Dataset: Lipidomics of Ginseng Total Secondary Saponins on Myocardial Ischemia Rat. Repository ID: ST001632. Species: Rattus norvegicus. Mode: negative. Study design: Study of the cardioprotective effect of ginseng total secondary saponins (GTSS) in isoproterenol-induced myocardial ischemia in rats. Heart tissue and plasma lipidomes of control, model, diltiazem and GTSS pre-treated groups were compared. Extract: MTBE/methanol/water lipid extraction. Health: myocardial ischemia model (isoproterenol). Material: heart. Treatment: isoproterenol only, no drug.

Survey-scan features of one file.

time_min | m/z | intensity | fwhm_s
13.31 | 889.618 | 6.7e3 | 7
13.31 | 858.644 | 6.1e3 | 7
13.31 | 858.751 | 5.2e3 | 8
13.31 | 916.639 | 3.9e3 | 8
13.31 | 850.559 | 3.8e3 | 12
13.31 | 857.459 | 2.9e3 | 7
13.33 | 994.653 | 1.3e4 | 8
13.33 | 628.544 | 1.2e4 | 4
13.33 | 462.831 | 4.5e3 | 5
13.33 | 664.568 | 4.4e3 | 9
13.33 | 942.656 | 3.4e3 | 7
13.35 | 844.605 | 1.4e4 | 7
13.35 | 677.583 | 1.3e4 | 6
13.35 | 735.557 | 1.1e4 | 5
13.35 | 691.574 | 3.7e3 | 6
13.35 | 1187.679 | 3.3e3 | 6
13.36 | 716.599 | 5.0e3 | 7
13.36 | 707.562 | 4.3e3 | 6
13.38 | 758.591 | 1.1e4 | 6
13.38 | 1036.752 | 7.1e3 | 7
13.38 | 831.636 | 6.8e3 | 5
13.38 | 717.565 | 2.4e3 | 16
13.40 | 732.575 | 1.2e4 | 6
13.40 | 1072.711 | 6.4e3 | 6
13.40 | 743.606 | 6.3e3 | 5
13.40 | 958.719 | 4.2e3 | 6
13.40 | 808.622 | 4.0e3 | 4
13.40 | 716.618 | 3.3e3 | 6
13.40 | 690.731 | 2.5e3 | 4
13.41 | 824.617 | 1.3e4 | 7
13.41 | 769.621 | 1.3e4 | 7
13.41 | 858.526 | 3.5e3 | 9
13.41 | 927.681 | 3.0e3 | 5
13.41 | 835.529 | 2.5e3 | 18
13.43 | 761.573 | 9.5e3 | 4
13.43 | 778.560 | 3.5e3 | 33
13.43 | 900.590 | 2.6e3 | 8
13.43 | 829.578 | 2.1e3 | 15
13.45 | 640.588 | 1.4e4 | 5
13.45 | 877.700 | 7.4e3 | 6
13.45 | 785.514 | 3.6e3 | 17
13.45 | 723.560 | 1.9e3 | 7
13.47 | 692.619 | 1.1e4 | 4
13.47 | 858.620 | 4.1e3 | 9
13.47 | 846.716 | 2.7e3 | 6
13.48 | 862.665 | 1.3e4 | 6
13.48 | 835.645 | 1.3e4 | 7
13.48 | 939.677 | 1.3e4 | 6
13.48 | 929.635 | 1.1e4 | 6
13.48 | 710.629 | 9.3e3 | 6
13.48 | 785.654 | 8.3e3 | 5
13.48 | 903.633 | 7.3e3 | 7
13.48 | 422.842 | 7.0e3 | 5
13.48 | 949.671 | 6.2e3 | 106
13.48 | 900.667 | 5.8e3 | 4
13.48 | 1031.731 | 5.7e3 | 5
13.48 | 930.655 | 5.0e3 | 4
13.48 | 997.623 | 4.9e3 | 6
13.48 | 456.831 | 3.9e3 | 4
13.48 | 435.845 | 2.1e3 | 7
13.48 | 846.570 | 1.6e3 | 5
13.50 | 606.583 | 7.5e3 | 4
13.50 | 884.684 | 6.4e3 | 6
13.50 | 667.551 | 5.6e3 | 7
13.50 | 1049.637 | 5.2e3 | 7
13.50 | 737.555 | 2.4e3 | 7
13.50 | 855.659 | 2.0e3 | 10
13.52 | 874.632 | 7.7e3 | 5
13.52 | 875.685 | 6.9e3 | 7
13.52 | 836.616 | 6.1e3 | 6
13.52 | 684.614 | 6.0e3 | 6
13.52 | 691.597 | 5.5e3 | 7
13.52 | 939.641 | 5.3e3 | 10
13.52 | 682.598 | 4.6e3 | 5
13.54 | 842.671 | 1.3e4 | 5
13.54 | 669.547 | 9.4e3 | 5
13.54 | 679.515 | 3.4e3 | 7
13.54 | 923.504 | 2.5e3 | 12
13.54 | 855.575 | 1.5e3 | 7
13.55 | 746.590 | 1.3e4 | 6
13.55 | 1189.767 | 1.3e4 | 21
13.55 | 704.599 | 6.2e3 | 6
13.55 | 757.621 | 5.3e3 | 5
13.55 | 684.546 | 4.8e3 | 6
13.55 | 815.505 | 3.7e3 | 5
13.55 | 662.607 | 3.2e3 | 5
13.55 | 741.528 | 2.4e3 | 10
13.57 | 888.668 | 1.5e4 | 7
13.57 | 972.735 | 1.0e4 | 6
13.57 | 938.684 | 9.6e3 | 6
13.57 | 708.613 | 8.1e3 | 6
13.57 | 862.651 | 5.5e3 | 11
13.57 | 956.656 | 3.6e3 | 6
13.57 | 509.370 | 3.4e3 | 6
13.57 | 828.575 | 2.9e3 | 11
13.57 | 852.497 | 2.8e3 | 10
13.59 | 737.573 | 7.6e3 | 6
13.59 | 854.575 | 6.6e3 | 17
13.59 | 758.606 | 3.2e3 | 4
13.59 | 750.569 | 1.6e3 | 8
13.61 | 838.592 | 3.6e3 | 19
13.61 | 902.510 | 2.0e3 | 7
13.63 | 914.684 | 1.5e4 | 6
13.63 | 1190.771 | 8.1e3 | 19
13.63 | 872.681 | 5.3e3 | 5
13.63 | 847.693 | 4.9e3 | 5
13.63 | 762.517 | 3.1e3 | 34
13.63 | 872.563 | 1.6e3 | 7
13.64 | 953.693 | 5.1e3 | 7
13.64 | 876.648 | 4.0e3 | 6
13.64 | 859.464 | 3.5e3 | 6
13.64 | 875.596 | 2.7e3 | 28
13.64 | 859.895 | 2.5e3 | 6
13.64 | 860.858 | 2.2e3 | 6
13.64 | 859.437 | 2.0e3 | 7
13.64 | 859.325 | 1.7e3 | 6
13.64 | 860.045 | 1.7e3 | 9
13.64 | 860.967 | 1.5e3 | 4
13.64 | 859.974 | 1.5e3 | 6
13.66 | 429.851 | 1.3e4 | 6
13.66 | 799.669 | 1.2e4 | 7
13.66 | 917.649 | 1.1e4 | 9
13.66 | 898.701 | 7.6e3 | 6
13.66 | 463.838 | 6.4e3 | 6
13.66 | 872.638 | 6.4e3 | 10
13.66 | 1011.640 | 6.2e3 | 9
13.66 | 860.731 | 5.6e3 | 5
13.66 | 918.621 | 3.7e3 | 6
13.66 | 677.496 | 3.5e3 | 18
13.66 | 860.793 | 3.1e3 | 6
13.66 | 966.690 | 2.9e3 | 7
13.66 | 859.365 | 2.9e3 | 7
13.66 | 859.413 | 2.7e3 | 5
13.66 | 860.014 | 2.2e3 | 5
13.66 | 859.425 | 2.0e3 | 6
13.66 | 859.281 | 2.0e3 | 7
13.66 | 859.181 | 1.7e3 | 7
13.66 | 859.056 | 1.7e3 | 10
13.66 | 860.030 | 1.6e3 | 4
13.66 | 860.098 | 1.5e3 | 7
13.66 | 859.040 | 1.4e3 | 6
13.66 | 861.194 | 1.0e3 | 4
13.68 | 620.599 | 1.3e4 | 6
13.68 | 1063.653 | 7.7e3 | 9
13.68 | 710.630 | 4.6e3 | 7
13.68 | 944.672 | 4.3e3 | 9
13.68 | 737.650 | 3.8e3 | 9
13.68 | 860.820 | 2.6e3 | 5
13.68 | 859.337 | 2.3e3 | 5
13.68 | 859.254 | 2.1e3 | 4
13.68 | 859.984 | 2.1e3 | 7
13.68 | 858.977 | 1.5e3 | 6
13.68 | 859.126 | 1.3e3 | 6
13.70 | 734.591 | 1.5e4 | 7
13.70 | 656.575 | 8.8e3 | 7
13.71 | 924.676 | 8.1e3 | 6
13.71 | 700.605 | 5.8e3 | 9
13.71 | 927.651 | 4.0e3 | 12
13.71 | 698.630 | 3.0e3 | 6
13.71 | 870.548 | 2.4e3 | 6
13.71 | 828.595 | 1.6e3 | 8
13.73 | 736.646 | 9.1e3 | 9
13.73 | 1032.758 | 8.7e3 | 6
13.73 | 1007.733 | 6.1e3 | 7
13.73 | 705.597 | 2.9e3 | 6
13.73 | 1079.627 | 2.2e3 | 6
13.73 | 693.648 | 2.0e3 | 4
13.75 | 826.633 | 1.2e4 | 9
13.75 | 684.588 | 1.2e4 | 9
13.75 | 940.797 | 3.5e3 | 8
13.75 | 894.620 | 2.9e3 | 10
13.75 | 868.605 | 2.8e3 | 9
13.75 | 1033.742 | 2.3e3 | 5
13.75 | 692.760 | 1.6e3 | 8
13.77 | 771.638 | 1.2e4 | 7
13.77 | 683.527 | 4.2e3 | 15
13.77 | 774.527 | 4.0e3 | 4
13.77 | 855.580 | 2.3e3 | 14
13.77 | 693.569 | 1.7e3 | 7
13.79 | 695.638 | 7.2e3 | 3
13.79 | 763.512 | 2.0e3 | 26
13.79 | 745.558 | 1.3e3 | 12
13.80 | 861.710 | 1.0e4 | 5
13.80 | 668.619 | 6.6e3 | 5
13.80 | 663.521 | 6.0e3 | 7
13.80 | 1025.656 | 2.1e3 | 9
13.80 | 856.596 | 1.7e3 | 9
13.80 | 1186.672 | 1.4e3 | 10
13.82 | 741.496 | 1.3e4 | 19
13.82 | 828.554 | 1.2e4 | 19
13.82 | 922.580 | 3.5e3 | 36
13.82 | 966.662 | 2.5e3 | 7
13.82 | 684.530 | 1.7e3 | 11
13.84 | 1009.682 | 7.8e3 | 8
13.84 | 712.646 | 6.0e3 | 7
13.84 | 863.679 | 3.9e3 | 8
13.84 | 436.853 | 3.8e3 | 4
13.84 | 957.667 | 2.4e3 | 5
13.84 | 792.493 | 2.3e3 | 10
13.84 | 671.563 | 2.0e3 | 4
13.84 | 705.512 | 1.6e3 | 16
13.84 | 790.581 | 1.4e3 | 13
13.86 | 634.614 | 9.5e3 | 8
13.86 | 749.524 | 2.3e3 | 12
13.86 | 788.525 | 1.5e3 | 26
13.88 | 693.528 | 7.0e3 | 8
13.88 | 696.606 | 5.9e3 | 8
13.88 | 745.646 | 5.0e3 | 8
13.88 | 870.704 | 4.7e3 | 7
13.88 | 665.534 | 3.8e3 | 8
13.88 | 724.645 | 3.2e3 | 5
13.88 | 713.574 | 2.8e3 | 5
13.88 | 928.797 | 2.7e3 | 4
13.89 | 723.625 | 6.3e3 | 7
13.89 | 763.603 | 5.1e3 | 5
13.89 | 774.622 | 5.1e3 | 7
13.89 | 814.633 | 4.1e3 | 7
13.89 | 717.477 | 1.9e3 | 20
13.89 | 712.577 | 1.6e3 | 7
13.89 | 413.279 | 1.5e3 | 10
13.91 | 890.685 | 6.8e3 | 7
13.91 | 1028.771 | 6.2e3 | 9
13.91 | 844.520 | 2.7e3 | 5
13.91 | 688.605 | 2.6e3 | 4
13.91 | 792.557 | 2.5e3 | 14
13.91 | 830.563 | 2.2e3 | 19
13.91 | 794.571 | 1.9e3 | 16
13.93 | 916.702 | 8.9e3 | 8
13.93 | 826.538 | 1.8e3 | 12
13.93 | 941.639 | 1.8e3 | 15
13.93 | 788.545 | 1.8e3 | 27
13.93 | 967.664 | 1.6e3 | 14
13.95 | 939.642 | 5.3e3 | 19
13.95 | 709.559 | 2.9e3 | 8
13.95 | 836.565 | 1.8e3 | 20
13.95 | 942.718 | 1.8e3 | 7
13.97 | 829.558 | 7.1e3 | 15
13.97 | 832.609 | 5.6e3 | 20
13.97 | 791.490 | 4.4e3 | 14
13.97 | 904.575 | 3.7e3 | 24
13.97 | 918.495 | 2.7e3 | 8
13.97 | 829.581 | 2.7e3 | 27
13.99 | 978.754 | 6.8e3 | 5
13.99 | 805.409 | 3.8e3 | 14
13.99 | 1054.787 | 3.5e3 | 5
13.99 | 923.507 | 2.1e3 | 16
13.99 | 853.501 | 1.6e3 | 27
14.00 | 1035.765 | 5.0e3 | 9
14.00 | 1165.769 | 3.4e3 | 12
14.00 | 682.635 | 3.0e3 | 7
14.00 | 600.390 | 3.0e3 | 17
14.00 | 1077.738 | 2.6e3 | 5
14.02 | 878.663 | 1.5e3 | 10
14.04 | 885.467 | 3.8e3 | 20
14.04 | 870.549 | 2.5e3 | 11
14.04 | 851.565 | 1.4e3 | 14
14.04 | 852.578 | 1.3e3 | 4
14.04 | 694.544 | 1.3e3 | 7
14.06 | 834.527 | 4.6e3 | 33
14.06 | 1023.700 | 3.6e3 | 5
14.06 | 702.620 | 3.5e3 | 7
14.06 | 852.499 | 3.0e3 | 12
14.06 | 894.548 | 2.8e3 | 40
14.06 | 832.594 | 2.1e3 | 36
14.06 | 738.662 | 2.1e3 | 10
14.08 | 733.646 | 1.2e4 | 10
14.08 | 830.611 | 1.1e4 | 5
14.08 | 793.615 | 9.6e3 | 4
14.08 | 955.711 | 9.2e3 | 8
14.08 | 896.636 | 5.4e3 | 7
14.08 | 752.594 | 4.1e3 | 4
14.08 | 720.631 | 4.0e3 | 9
14.08 | 778.597 | 3.9e3 | 5
14.08 | 815.506 | 3.4e3 | 23
14.08 | 902.514 | 2.0e3 | 13
14.10 | 899.583 | 1.9e3 | 21
14.10 | 990.569 | 1.7e3 | 5
14.10 | 1191.785 | 1.5e3 | 9
14.10 | 830.496 | 1.4e3 | 10
14.11 | 835.531 | 2.5e3 | 23
14.11 | 748.570 | 9.0e2 | 10
14.13 | 1004.771 | 3.4e3 | 12
14.13 | 694.621 | 3.0e3 | 4
14.17 | 1099.238 | 3.6e3 | 5
14.17 | 885.551 | 1.9e3 | 62
14.17 | 749.524 | 1.6e3 | 20
14.17 | 1166.775 | 1.3e3 | 7
14.19 | 1030.787 | 2.4e3 | 9
14.19 | 713.641 | 1.1e3 | 4
14.20 | 696.651 | 7.9e3 | 5
14.22 | 776.638 | 5.2e3 | 7
14.22 | 747.662 | 2.9e3 | 8
14.22 | 859.530 | 1.4e3 | 28
14.22 | 741.526 | 1.2e3 | 16
14.24 | 852.577 | 1.8e3 | 25
14.26 | 954.755 | 1.1e4 | 7
14.26 | 725.641 | 6.2e3 | 8
14.26 | 698.623 | 5.9e3 | 8
14.26 | 662.645 | 1.7e3 | 8
14.26 | 713.505 | 1.1e3 | 8
14.28 | 980.771 | 1.2e4 | 9
14.28 | 985.750 | 4.1e3 | 9
14.30 | 875.599 | 1.7e3 | 11
14.30 | 905.579 | 1.2e3 | 7
14.31 | 1011.766 | 9.2e3 | 7
14.31 | 717.478 | 1.0e3 | 7
14.33 | 736.480 | 2.8e3 | 11
14.33 | 836.564 | 1.4e3 | 4
14.35 | 1037.781 | 6.1e3 | 10
14.35 | 790.582 | 1.7e3 | 16
14.37 | 879.597 | 1.1e3 | 8
14.39 | 747.567 | 1.9e3 | 21
14.39 | 413.279 | 1.2e3 | 8
14.39 | 872.566 | 1.2e3 | 16
14.50 | 600.390 | 2.6e3 | 51
14.50 | 923.583 | 1.9e3 | 10
14.51 | 722.667 | 1.2e4 | 8
14.51 | 859.531 | 1.6e3 | 19
14.59 | 785.514 | 2.3e3 | 12
14.59 | 886.470 | 1.5e3 | 10
14.61 | 835.530 | 1.5e3 | 7
14.61 | 966.568 | 1.3e3 | 21
14.62 | 647.527 | 5.4e3 | 8
14.62 | 828.578 | 2.7e3 | 22
14.66 | 1013.782 | 3.7e3 | 10
14.66 | 792.557 | 1.5e3 | 17
14.70 | 1039.798 | 2.9e3 | 5
14.71 | 826.538 | 1.0e3 | 14
14.73 | 1173.294 | 7.6e3 | 7
14.75 | 836.562 | 9.6e2 | 10
14.79 | 905.577 | 9.5e2 | 12
14.82 | 762.515 | 1.3e3 | 13
14.82 | 717.476 | 1.3e3 | 39
14.84 | 736.480 | 3.5e3 | 8
14.86 | 829.579 | 1.3e3 | 20
14.90 | 747.565 | 1.4e3 | 17
14.92 | 764.522 | 2.0e3 | 7
14.93 | 966.566 | 9.6e2 | 8
14.97 | 740.523 | 1.5e3 | 23
14.99 | 1186.739 | 1.2e3 | 9
15.02 | 743.540 | 1.9e3 | 12
15.06 | 723.477 | 1.0e4 | 20
15.06 | 966.660 | 4.0e3 | 32
15.06 | 940.644 | 3.4e3 | 34
15.06 | 828.569 | 3.1e3 | 34
15.06 | 677.495 | 1.4e3 | 7
15.08 | 918.492 | 5.2e3 | 19
15.10 | 828.552 | 1.3e4 | 35
15.10 | 716.473 | 5.2e3 | 35
15.12 | 854.577 | 1.2e4 | 30
15.12 | 826.532 | 1.4e3 | 10
15.13 | 805.408 | 9.5e3 | 22
15.13 | 878.590 | 1.8e3 | 20
15.13 | 426.788 | 1.4e3 | 21
15.15 | 723.979 | 9.1e3 | 20
15.17 | 829.557 | 5.6e3 | 34
15.19 | 939.641 | 7.6e3 | 32
15.19 | 855.581 | 3.3e3 | 7
15.19 | 738.506 | 1.8e3 | 9
15.19 | 898.578 | 1.6e3 | 5
15.21 | 413.278 | 2.0e3 | 20
15.23 | 736.479 | 2.6e3 | 4
15.32 | 885.549 | 1.8e3 | 8
15.32 | 835.530 | 1.6e3 | 10
15.32 | 899.580 | 9.3e2 | 11
15.35 | 885.465 | 1.7e3 | 14
15.37 | 810.527 | 2.5e3 | 10
15.37 | 1185.733 | 1.7e3 | 11
15.39 | 922.578 | 1.6e3 | 17
15.39 | 836.565 | 9.5e2 | 11
15.43 | 738.506 | 1.3e3 | 5
15.46 | 852.497 | 9.8e2 | 8
15.48 | 742.498 | 3.5e3 | 22
15.50 | 736.479 | 3.0e3 | 22
15.50 | 762.513 | 2.4e3 | 14
15.52 | 966.661 | 4.1e3 | 20
15.52 | 837.480 | 1.1e3 | 10
15.52 | 740.523 | 1.1e3 | 11
15.53 | 828.553 | 1.3e4 | 23
15.53 | 854.578 | 1.1e4 | 22
15.53 | 875.596 | 2.2e3 | 20
15.53 | 941.638 | 2.1e3 | 19
15.53 | 413.279 | 1.8e3 | 17
15.53 | 426.788 | 1.4e3 | 13
15.55 | 939.642 | 6.4e3 | 23
15.57 | 828.569 | 3.0e3 | 25
15.57 | 849.564 | 2.3e3 | 21
15.59 | 895.702 | 2.1e3 | 12
15.59 | 790.580 | 1.4e3 | 13
15.59 | 718.529 | 1.0e3 | 17
15.59 | 418.293 | 9.1e2 | 10
15.63 | 967.665 | 2.2e3 | 11
15.63 | 627.408 | 2.0e3 | 16
15.63 | 725.509 | 2.0e3 | 9
15.63 | 1185.736 | 1.1e3 | 7
15.64 | 940.646 | 4.2e3 | 19
15.66 | 898.579 | 2.4e3 | 19
15.66 | 762.512 | 2.3e3 | 10
15.68 | 805.409 | 6.8e3 | 24
15.68 | 918.494 | 3.6e3 | 21
